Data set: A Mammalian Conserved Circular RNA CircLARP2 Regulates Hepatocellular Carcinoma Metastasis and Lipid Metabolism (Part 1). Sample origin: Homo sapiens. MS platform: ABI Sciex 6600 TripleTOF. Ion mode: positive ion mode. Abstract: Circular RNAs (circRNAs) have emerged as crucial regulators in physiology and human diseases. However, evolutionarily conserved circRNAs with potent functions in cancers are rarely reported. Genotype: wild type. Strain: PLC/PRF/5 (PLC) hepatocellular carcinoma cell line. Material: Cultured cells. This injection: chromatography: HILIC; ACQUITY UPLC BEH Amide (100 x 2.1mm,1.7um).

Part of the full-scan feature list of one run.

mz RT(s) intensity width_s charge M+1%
203.141 28 1.6e4 4 - -
167.034 28 1.5e4 3 - -
661.386 28 1.3e4 3 - -
654.327 28 1.1e4 3 1 29
806.504 28 8.9e3 6 1 59
446.119 28 8.9e3 2 - -
281.051 28 8.2e3 2 - -
223.063 28 7.6e3 3 - -
395.347 28 7.3e3 3 - -
447.118 28 6.2e3 3 - -
581.237 28 6.1e3 3 - -
624.412 28 5.2e3 3 - -
429.085 28 5.1e3 2 - -
760.213 28 5.1e3 3 1 60
603.529 28 5.0e3 4 - -
623.380 28 4.9e3 3 - -
371.099 28 4.3e3 2 - -
784.518 28 4.0e3 3 - -
393.333 28 3.5e3 3 - -
385.270 28 3.2e3 3 - -
579.530 28 3.2e3 3 - -
527.294 28 2.7e3 3 - -
578.523 28 2.5e3 3 - -
224.063 28 2.2e3 3 - -
417.252 28 1.8e4 3 - -
457.285 28 1.7e4 3 1 31
875.398 28 1.3e4 2 - -
368.384 28 1.1e4 5 - -
419.036 28 1.1e4 3 - -
308.042 28 1.0e4 5 - -
413.264 28 9.0e3 3 - -
822.477 28 8.7e3 4 1 56
218.498 28 6.8e3 4 - -
311.255 28 6.4e3 4 - -
113.131 28 6.1e3 3 - -
172.113 28 6.0e3 6 - -
310.040 28 5.4e3 6 - -
750.401 28 5.1e3 3 - -
575.499 28 2.4e3 4 - -
376.972 29 1.5e4 3 - -
568.561 29 1.4e4 4 - -
298.308 29 1.3e4 4 - -
238.957 29 1.2e4 4 - -
254.980 29 1.1e4 3 - -
339.209 29 1.1e4 2 - -
301.139 29 1.0e4 3 - -
537.533 29 1.0e4 4 - -
103.954 29 8.2e3 4 - -
148.023 29 8.0e3 3 - -
240.957 29 7.9e3 4 - -
121.029 29 7.6e3 2 - -
287.234 29 7.4e3 3 - -
554.545 29 4.4e3 4 - -
235.169 29 3.7e3 7 - -
146.979 29 2.7e3 2 - -
354.372 29 2.5e3 3 - -
484.467 30 1.5e4 3 - -
392.251 30 1.3e4 3 - -
256.226 30 1.2e4 6 - -
456.434 30 9.2e3 2 - -
295.202 30 7.2e3 3 - -
88.022 30 6.3e3 4 - -
270.276 30 5.6e3 5 - -
184.097 30 5.3e3 4 - -
514.504 30 5.0e3 3 - -
526.516 30 4.8e3 4 - -
201.165 30 4.4e3 4 - -
134.063 30 2.6e3 6 - -
368.314 30 1.8e4 4 - -
337.199 30 1.7e4 4 - -
337.295 30 1.6e4 4 - -
408.307 30 1.5e4 3 - -
171.103 30 1.3e4 4 - -
149.132 30 1.1e4 4 - -
135.117 30 1.0e4 6 - -
147.117 30 9.5e3 3 - -
184.168 30 9.5e3 4 - -
170.152 30 9.4e3 4 - -
210.155 30 8.9e3 2 - -
156.136 30 8.4e3 7 - -
128.108 30 7.2e3 3 - -
163.112 30 6.9e3 6 - -
121.100 30 6.8e3 4 - -
319.188 30 6.6e3 5 - -
424.279 30 5.8e3 3 - -
324.323 30 5.5e3 4 - -
255.972 30 5.5e3 6 - -
139.112 30 4.7e3 6 - -
105.953 30 4.5e3 6 - -
210.186 30 4.5e3 4 - -
188.128 31 1.8e4 2 - -
520.506 31 1.6e4 3 - -
142.121 31 1.4e4 4 - -
151.147 31 1.4e4 3 - -
335.290 31 1.3e4 2 - -
363.305 31 1.1e4 5 - -
81.069 31 1.0e4 4 - -
137.131 31 1.0e4 4 - -
165.163 31 1.0e4 3 - -
173.080 31 8.7e3 4 - -
189.113 31 7.3e3 6 - -
91.053 31 7.2e3 6 - -
285.241 31 5.9e3 8 - -
67.053 31 5.6e3 5 - -
179.179 31 5.4e3 3 - -
401.340 31 5.1e3 3 - -
111.117 31 4.9e3 4 - -
161.132 31 4.4e3 6 - -
105.069 31 3.8e3 3 - -
390.316 31 3.6e3 6 - -
93.070 31 2.9e3 3 - -
504.320 31 2.8e3 5 - -
279.230 32 1.6e4 3 - -
95.085 32 1.3e4 4 - -
424.359 32 1.1e4 3 - -
153.090 32 1.1e4 4 - -
123.117 32 1.0e4 4 - -
125.096 32 1.0e4 6 - -
326.303 32 8.6e3 3 - -
317.286 32 6.7e3 4 - -
496.417 33 1.8e4 3 - -
316.286 33 1.7e4 3 - -
193.160 33 1.6e4 3 - -
119.086 33 5.3e3 5 - -
270.243 33 4.5e3 3 - -
577.514 33 1.4e4 6 - -
350.302 33 1.3e4 5 - -
308.292 33 1.1e4 4 - -
292.226 33 1.0e4 3 - -
390.265 33 9.8e3 4 - -
348.287 33 5.3e3 3 - -
536.159 33 3.7e3 3 - -
137.094 33 2.9e3 5 - -
130.063 34 1.8e4 3 - -
387.265 34 1.7e4 2 1 33
273.168 34 1.5e4 3 - -
703.535 34 1.4e4 2 - -
242.210 34 1.3e4 6 - -
372.344 34 1.1e4 3 - -
722.499 34 1.1e4 3 - -
186.148 34 7.4e3 3 - -
308.256 34 5.5e3 4 - -
416.249 34 5.3e3 3 - -
311.232 34 4.9e3 5 - -
194.117 34 4.5e3 4 - -
796.611 35 1.7e4 3 - -
281.194 35 1.4e4 5 - -
836.605 35 1.3e4 3 1 41
764.549 35 6.7e3 4 - -
822.631 35 6.2e3 3 - -
798.530 35 4.1e3 7 - -
862.621 35 4.0e3 3 - -
690.539 35 1.8e4 3 1 40
800.611 35 1.6e4 3 - -
781.552 35 1.1e4 3 - -
749.526 35 1.0e4 5 - -
750.536 35 9.9e3 4 - -
625.513 35 6.3e3 3 - -
627.529 35 5.4e3 4 - -
802.617 35 3.1e3 3 - -
651.524 35 3.1e3 5 - -
649.513 35 2.9e3 5 - -
714.537 35 2.9e3 3 - -
623.494 35 2.7e3 5 - -
583.506 35 2.6e3 5 - -
754.532 36 1.8e4 3 1 48
742.566 36 1.5e4 4 - -
692.552 36 1.1e4 3 1 46
223.153 36 1.1e4 6 - -
603.531 36 1.0e4 7 1 43
402.391 36 6.5e3 5 - -
575.499 36 6.2e3 5 - -
730.266 36 6.1e3 3 - -
749.577 36 5.8e3 4 - -
549.481 36 4.3e3 5 - -
513.531 37 1.4e4 3 1 35
457.468 37 7.7e3 3 1 34
245.135 37 4.9e3 5 - -
402.268 37 4.0e3 5 - -
599.499 37 3.5e3 5 - -
557.558 37 3.5e3 3 - -
601.513 37 3.3e3 3 - -
390.355 37 1.2e4 4 - -
171.137 37 4.0e3 8 - -
134.063 37 3.6e3 5 - -
329.313 37 2.4e3 5 - -
367.130 38 1.7e4 4 - -
650.432 38 1.4e4 5 1 41
550.348 38 1.3e4 3 1 42
368.421 38 8.4e3 4 - -
406.347 38 7.5e3 3 - -
289.289 38 6.0e3 3 - -
676.445 38 5.9e3 6 1 61
303.173 38 5.9e3 7 - -
811.662 38 5.7e3 4 - -
418.387 38 4.7e3 4 - -
209.137 38 4.4e3 10 - -
324.285 38 4.2e3 3 - -
368.129 38 3.7e3 5 - -
137.069 38 3.1e3 7 - -
